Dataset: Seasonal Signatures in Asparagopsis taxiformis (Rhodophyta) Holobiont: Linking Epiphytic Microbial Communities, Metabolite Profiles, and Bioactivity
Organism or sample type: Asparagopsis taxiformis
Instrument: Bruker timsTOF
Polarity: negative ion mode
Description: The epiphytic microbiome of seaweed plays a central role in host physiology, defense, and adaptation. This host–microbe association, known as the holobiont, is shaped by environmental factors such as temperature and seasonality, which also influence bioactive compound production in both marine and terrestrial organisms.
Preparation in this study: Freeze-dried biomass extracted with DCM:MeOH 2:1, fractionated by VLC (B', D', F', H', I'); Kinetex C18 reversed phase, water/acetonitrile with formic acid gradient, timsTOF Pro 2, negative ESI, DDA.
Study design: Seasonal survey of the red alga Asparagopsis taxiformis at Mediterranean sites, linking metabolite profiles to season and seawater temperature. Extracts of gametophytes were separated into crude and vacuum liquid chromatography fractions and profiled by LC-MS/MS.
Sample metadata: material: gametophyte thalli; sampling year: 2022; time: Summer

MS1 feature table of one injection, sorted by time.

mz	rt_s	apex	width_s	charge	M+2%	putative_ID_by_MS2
301.1602	512	4.5e3	5	-	-
353.3067	514	2.1e4	7	1	-
279.2334	515	3.0e5	7	1	-
433.3330	516	5.1e3	6	-	-
341.3062	517	3.7e3	6	-	-
484.3065	521	8.4e3	5	-	-
429.2477	521	5.8e3	62	-	-
469.2391	521	3.1e3	57	-	-
477.3619	522	3.1e3	5	-	-
395.3285	524	3.1e3	5	-	-
305.1980	526	4.1e4	33	-	-
352.3226	527	2.6e4	5	1	-
351.2909	527	1.2e4	7	1	-
412.3437	527	1.1e4	5	-	-
334.3121	527	6.6e3	5	-	-
669.4582	527	3.2e3	5	-	-
267.2334	528	3.5e4	9	1	-
534.3032	528	6.2e3	7	-	-
467.2315	530	4.4e3	78	1	-
350.3064	531	4.4e3	8	-	-
447.3483	534	1.1e4	6	1	-	C28H47O4-
690.2843	535	2.3e4	38	1	7
284.2602	536	9.6e3	38	1	-
465.2248	536	3.5e3	55	1	-
590.4471	538	1.4e4	7	1	-
427.3547	538	3.9e3	7	-	-
549.3843	538	3.6e3	8	-	-
255.2336	539	2.6e6	6	1	2
585.5295	539	2.6e4	8	1	-
295.2259	539	1.1e4	6	-	-
323.2212	539	8.8e3	8	-	-
337.2366	539	6.3e3	6	-	-
313.1926	539	4.6e3	8	-	-
561.4386	539	4.2e3	9	-	-
663.5064	539	4.0e3	8	-	-
373.2037	539	3.9e3	8	-	-
729.6265	539	3.6e3	8	-	-
667.4106	541	3.6e3	6	-	-
658.2785	542	8.9e3	18	1	-
479.3298	542	3.7e3	8	-	-
355.3226	544	2.1e5	6	1	-
672.2940	544	6.9e3	17	1	-
377.3046	544	6.0e3	11	-	-
620.4572	544	3.2e3	6	-	-
446.2421	546	6.2e3	57	-	-
651.4483	547	9.8e3	7	1	-
637.4326	547	5.8e3	8	-	-
339.2338	549	2.3e4	5	-	-
303.2335	549	8.1e3	8	-	-
604.4627	551	2.2e4	7	1	-
445.2401	551	2.1e4	57	-	-
405.2234	551	1.1e4	7	-	-
563.3998	551	8.2e3	12	1	-
321.2417	551	4.9e3	7	-	-
496.2826	551	4.3e3	28	1	-
281.2493	552	1.3e6	7	1	2
408.2682	552	2.8e4	67	-	-
611.5449	552	1.8e4	7	1	-
676.2749	552	1.1e4	39	1	-
634.4732	552	7.3e3	12	1	-
640.3031	552	6.1e3	26	-	-
349.2369	552	6.0e3	7	-	-
339.2078	552	4.8e3	7	-	-
363.2520	552	3.4e3	7	-	-
461.3642	554	3.9e4	7	1	-
590.4470	554	1.7e4	9	-	-
295.2650	554	1.7e4	9	1	-
737.4522	554	1.6e4	7	-	-
607.4259	554	6.5e3	7	-	-
476.2765	554	5.7e3	27	1	-
666.3033	554	5.2e3	26	-	-
686.3093	556	1.0e5	25	1	6
700.3252	556	5.9e4	27	1	7
695.3129	556	1.5e4	7	-	-
516.2888	556	1.0e4	28	-	-
680.3186	556	9.3e3	25	1	26
443.2426	558	4.6e4	58	1	-
678.2783	558	3.3e3	28	-	-
574.4517	561	1.2e4	8	1	-
455.2720	561	3.7e3	36	-	-
407.2659	563	9.7e4	67	-	-
409.2655	563	1.1e4	65	-	-
529.4630	564	1.1e4	63	1	-
577.4148	566	3.2e4	9	1	9
467.2871	566	2.6e4	59	1	14
454.2736	566	9.6e3	36	-	-
651.4484	567	3.5e3	9	-	-
269.2490	569	2.2e5	8	1	2
604.4625	569	5.7e3	6	-	-
599.5446	569	5.2e3	8	-	-
621.4402	569	4.3e3	8	-	-
307.2646	569	3.3e3	15	-	-
453.2714	570	2.9e4	35	-	-
561.4200	570	1.1e4	8	-	-
284.2661	570	5.7e3	6	-	-
547.4045	572	1.3e4	9	1	-
369.3376	572	4.7e3	7	-	-
282.2808	572	4.3e3	12	-	-
600.4305	572	3.2e3	7	-	-
591.4304	574	1.0e5	9	1	9
765.4827	575	2.5e5	7	1	15
658.2775	575	3.7e4	12	1	5
242.1766	575	2.9e4	12	1	-	C13H24NO3-
672.2933	575	1.8e4	12	1	-
157.1236	575	1.7e4	12	-	-
588.4666	575	4.7e3	8	-	-
652.2872	575	3.5e3	10	-	-
575.4353	579	3.9e4	7	1	11
403.2640	579	4.9e3	7	-	-
720.2943	580	6.3e3	12	1	-
602.4470	580	4.9e3	7	-	-
561.4197	582	3.8e4	9	1	-
851.5092	582	4.7e3	66	-	-
842.4780	582	4.2e3	75	1	-
295.2646	584	1.4e5	8	1	-
804.5010	584	9.0e3	62	1	16
605.4779	584	3.7e3	24	1	-
625.5599	584	3.4e3	11	-	-
605.4462	586	2.4e4	11	1	17
840.4778	588	1.0e4	63	1	-
616.4635	588	7.6e3	8	-	-
369.3013	590	1.8e4	9	-	-
850.5063	590	9.3e3	55	-	-
864.5215	590	8.5e3	62	1	21
602.4816	590	3.8e3	9	-	-
339.3275	592	3.0e5	11	1	3
575.4360	592	1.4e5	8	1	10
589.4521	592	8.5e3	9	-	-
669.6226	592	6.9e3	11	1	-
600.4663	592	3.9e3	15	-	-
658.2781	594	7.5e4	9	1	5
672.2940	594	3.2e4	9	1	-
476.2764	594	1.2e4	15	1	-
488.2577	594	7.3e3	9	1	-
405.0374	594	7.2e3	15	-	-
612.2732	594	5.5e3	9	-	-
305.0037	594	4.1e3	15	-	-
686.3094	595	4.2e5	15	1	5
700.3250	595	1.6e5	15	1	6	C37H43FN7O6-
516.2888	595	2.7e4	15	1	-
640.3038	595	2.2e4	15	1	-
676.2801	595	1.8e4	15	1	35
496.2828	595	1.2e4	15	1	-
391.0218	595	1.1e4	15	-	-
556.3018	595	8.3e3	15	1	-
680.3187	595	6.9e3	15	1	-
666.3037	595	6.3e3	15	1	-
703.5373	595	5.5e3	11	1	-
717.5538	595	5.0e3	11	1	-
536.2950	595	4.3e3	15	-	-
345.0162	595	3.8e3	13	-	-
283.2648	597	1.4e6	7	1	2
613.5606	597	2.6e4	7	1	-
693.4723	597	7.8e3	9	1	-
332.2975	597	7.5e3	17	-	-
793.5145	599	5.7e4	7	1	-
383.3537	601	3.3e4	7	1	-
126.9223	601	4.1e3	61	-	-
441.2632	603	5.4e3	69	1	-
124.9246	603	3.9e3	70	-	-
630.4778	603	3.5e3	7	-	-
589.4518	605	3.2e4	9	1	-
309.2806	605	2.5e4	7	1	-
441.3737	606	3.9e3	11	-	-
479.3747	606	3.2e3	22	-	-
526.4841	610	3.4e3	9	-	-
459.3273	614	2.0e4	9	-	-
720.2952	614	1.2e4	9	1	-
672.2934	614	1.0e4	11	-	-
451.2933	614	9.8e3	113	1	-
405.2866	614	6.5e3	71	-	-
328.2863	616	6.1e3	11	-	-
575.4719	616	5.2e3	9	-	-
734.3098	616	4.0e3	7	-	-
423.4212	617	9.8e3	53	1	-
311.2960	619	1.4e4	7	-	-
561.4521	619	7.4e3	15	1	-
603.4670	621	2.1e4	13	1	-
367.3587	621	8.6e3	17	1	-
365.2654	621	4.0e3	63	-	-
389.3096	623	1.5e5	77	1	7
375.2940	623	9.1e4	69	1	6
459.3272	623	3.9e4	7	1	-
505.3329	623	3.9e3	13	-	-
607.4223	627	1.1e4	9	-	-
621.4378	627	9.3e3	7	-	-
405.0371	627	3.6e3	11	-	-
686.3091	629	1.9e5	15	1	6
700.3248	629	7.4e4	15	1	6
297.2805	629	3.8e4	9	1	-
676.2791	629	1.3e4	15	1	35
616.4625	629	8.6e3	7	-	-
391.0213	629	4.7e3	15	-	-
476.2766	629	4.4e3	15	-	-
496.2830	629	4.1e3	13	-	-
832.3243	631	4.8e3	31	-	-
818.3082	631	4.3e3	33	1	-
329.2887	634	1.1e5	48	1	6
538.4482	634	6.6e3	13	1	-
668.3185	636	2.6e4	11	1	-
422.8402	636	1.4e4	9	2	-
682.3339	636	1.1e4	11	1	-
662.3279	636	3.1e3	13	-	-
100.9337	638	5.5e3	107	-	-
570.5107	638	4.2e3	13	1	-
449.2948	639	4.7e4	99	-	-
720.2958	639	7.7e3	13	1	-
734.3102	639	4.0e3	19	-	-
351.2032	639	3.7e3	119	-	-
328.2859	641	4.4e3	13	-	-
403.3251	641	4.1e3	82	-	-
664.4907	641	3.6e3	92	-	-
326.2706	643	4.7e4	9	1	-
112.9858	643	2.6e4	105	-	-
459.3274	643	1.6e4	9	1	-
736.2895	643	1.3e4	11	1	-
282.2809	643	1.1e4	9	1	-
344.2811	643	1.1e4	11	1	-
306.1998	643	9.6e3	81	-	-
726.2605	643	4.4e3	11	-	-
409.3111	643	3.8e3	8	-	-
519.3910	645	2.9e5	86	1	13
126.9051	645	2.0e5	183	-	-
118.9184	645	1.3e4	99	-	-
547.4223	645	7.4e3	81	-	-
161.1005	645	5.4e3	60	-	-
732.2953	645	3.7e3	9	-	-
450.2966	647	1.9e4	95	-	-
162.9825	647	1.3e4	8	-	-
655.3057	647	1.2e4	8	1	-
505.3321	647	1.0e4	8	-	-
663.4884	647	7.5e3	81	-	-
721.5013	649	9.4e3	11	1	-
182.9889	649	4.6e3	154	-	-
607.4573	649	4.4e3	15	-	-
433.3685	649	3.3e3	15	-	-
467.2326	651	4.2e3	60	-	-
747.5183	651	3.1e3	9	-	-
336.3274	653	1.6e5	7	1	-
396.3483	653	1.4e4	6	-	-
172.9583	653	5.8e3	38	-	-
232.9252	653	4.9e3	11	-	-
299.0448	653	3.4e3	68	-	-
621.4374	654	1.9e5	7	1	9
635.4529	654	1.4e5	7	1	10
611.4084	654	4.7e4	7	1	41
575.4323	654	1.7e4	9	1	-
614.5369	654	6.3e3	15	1	-
591.4635	654	4.5e3	31	1	-
548.4252	654	3.1e3	82	-	-
501.4165	654	3.1e3	62	-	-
654.3029	656	3.9e4	9	-	-
484.3060	656	2.5e4	7	1	-
527.4475	656	1.4e4	45	1	-
549.3834	656	4.3e3	73	-	-
746.3460	656	3.6e3	35	1	-
718.3152	658	1.3e6	16	1	6
704.2996	658	1.3e6	15	1	5
312.2913	658	4.1e5	16	1	2	C19H38NO2-
694.2709	658	3.1e5	13	1	36
473.3854	658	2.4e5	64	1	11
687.5787	658	1.6e5	66	1	22
533.4067	658	1.5e5	57	1	14
701.5942	658	9.8e4	48	1	22
617.4825	658	8.4e4	75	1	23
533.3523	658	6.2e4	43	1	18
423.0277	658	6.0e4	16	1	-
641.5733	658	3.7e4	41	1	19
653.4591	658	3.0e4	24	1	52
785.6696	658	2.9e4	58	1	28
409.0121	658	2.7e4	16	1	-
598.2756	658	2.4e4	15	1	-
593.3741	658	2.3e4	45	1	21
551.3631	658	2.3e4	45	1	24
365.1645	658	1.6e4	71	1	14
705.5805	658	1.0e4	20	1	33
677.4492	658	1.0e4	40	1	32
578.2693	658	9.9e3	16	1	-
611.3298	658	9.6e3	51	1	28
831.6753	658	9.1e3	77	1	-
638.2879	658	8.7e3	15	1	-
569.3292	658	8.0e3	21	1	50
597.3684	658	7.9e3	39	1	22
729.6261	658	6.5e3	36	1	23
419.1993	658	6.0e3	13	-	-
417.2015	658	5.9e3	13	-	-
253.0933	658	5.4e3	52	-	-
759.6179	658	4.2e3	57	1	-
537.3937	658	4.1e3	32	1	40
732.3303	658	4.0e3	32	1	-
515.2819	658	3.5e3	57	-	-
737.4705	658	3.2e3	47	-	-
735.5266	658	3.2e3	61	-	-
769.4118	658	3.2e3	21	1	-
765.5565	658	3.1e3	34	1	-
539.3268	658	3.1e3	60	1	-
509.3621	660	2.0e5	29	1	45
677.5498	660	9.9e4	24	1	54
587.3397	660	3.9e4	40	1	51
239.0780	660	3.6e4	70	1	12
579.3579	660	3.4e4	69	1	20
658.2911	660	1.5e4	15	1	18
821.6463	660	1.1e4	23	1	63
715.6097	660	8.8e3	64	-	-
417.3408	660	5.4e3	67	1	-
723.4548	660	5.0e3	70	1	36
710.2656	660	5.0e3	12	-	-
719.5507	660	4.8e3	17	1	-
357.3198	660	4.3e3	37	-	-
525.3107	660	4.2e3	71	1	-
718.5975	660	4.1e3	47	2	-
479.3050	660	3.7e3	46	1	62
127.0015	660	3.6e3	57	-	-
141.0171	660	3.1e3	52	-	-
821.5429	662	1.0e4	10	1	19
761.5783	662	6.6e3	60	1	48
835.5587	662	6.5e3	8	1	-
452.0182	662	5.4e3	7	-	-
328.2857	662	4.4e3	10	-	-
221.0675	662	4.2e3	56	-	-
799.5749	662	3.7e3	7	-	-
172.9107	662	3.6e3	75	-	-
466.0332	662	3.2e3	7	-	-
648.3118	664	2.4e4	11	1	7
668.3184	664	1.9e4	10	1	-
662.3277	664	1.5e4	10	1	-
616.4620	664	1.1e4	8	-	-
682.3339	664	6.7e3	10	1	-
559.4371	664	5.0e3	12	1	63
493.3899	664	4.4e3	8	-	-
755.5290	664	3.6e3	26	-	-
485.2716	664	3.4e3	73	1	54
580.3050	664	3.2e3	6	-	-
288.7788	664	3.1e3	46	-	-
419.1517	665	4.0e3	32	-	-
307.1960	665	3.7e3	80	-	-
311.2959	667	1.0e5	6	-	-
380.7144	669	8.1e3	50	-	-
564.3448	669	5.7e3	6	-	-
337.3115	670	1.7e4	7	1	-
680.6199	670	6.8e3	34	1	26
833.6774	670	3.1e3	68	-	-
434.3090	671	2.1e4	6	1	-
726.6252	671	6.3e3	30	1	30
436.8560	671	5.9e3	8	2	-
598.5055	671	3.5e3	15	1	-
588.4761	671	3.3e3	12	1	38
575.4320	673	6.1e3	10	1	-
552.5000	673	6.0e3	13	1	-
717.6037	673	3.6e3	61	-	-
343.0199	673	3.3e3	5	-	-
320.9982	675	3.5e3	14	-	-
716.5994	676	7.0e3	37	-	-
529.4627	679	2.5e4	29	1	-
353.3429	680	1.1e5	11	1	4
282.2807	682	6.1e4	10	1	-
672.2737	682	1.1e4	10	1	-
326.2707	682	4.4e3	11	1	-
686.3088	683	2.8e5	10	1	6
700.3244	683	9.6e4	10	1	6
516.2884	683	1.0e4	13	1	-
476.2761	683	4.7e3	13	1	-
496.2822	683	4.5e3	11	-	-
391.0211	683	3.1e3	10	-	-
676.2797	685	2.2e4	11	1	35
640.3015	685	5.9e3	12	-	-
154.9475	697	4.8e3	46	-	-
236.9164	698	3.3e4	16	-	-
237.9160	698	6.0e3	15	-	-
238.9125	699	1.8e4	14	-	-
122.9694	700	9.7e3	10	-	-
240.9085	700	4.4e3	14	-	-
178.9452	701	6.3e3	14	-	-
318.8853	701	5.9e3	9	-	-
376.8562	701	4.4e3	11	1	70
136.8919	702	4.5e3	18	-	-
240.9085	702	4.4e3	14	-	-
176.9495	702	3.9e3	18	-	-
180.9410	702	3.5e3	13	-	-
200.8927	702	3.3e3	11	-	-
134.8948	703	1.3e4	22	-	-
276.8751	703	8.4e3	13	-	-
246.8985	714	4.9e3	22	-	-
118.9518	715	6.1e3	18	-	-
352.8627	716	6.2e3	24	-	-
392.8560	716	4.5e3	19	-	-
286.8911	718	4.3e3	21	-	-
117.9287	722	8.1e3	59	-	-
434.8548	724	3.3e3	45	-	-
116.9286	726	6.4e4	63	-	-
114.9343	726	4.0e3	54	-	-
195.9061	726	3.7e3	60	-	-
640.7821	726	3.3e3	24	-	-
456.8350	727	4.5e3	34	-	-
244.9061	727	3.1e3	56	-	-
194.9061	730	2.0e4	63	-	-
612.7978	730	1.3e4	25	-	-
141.0170	730	4.8e3	125	-	-
632.7949	730	4.6e3	20	-	-
384.8771	730	3.8e3	27	-	-
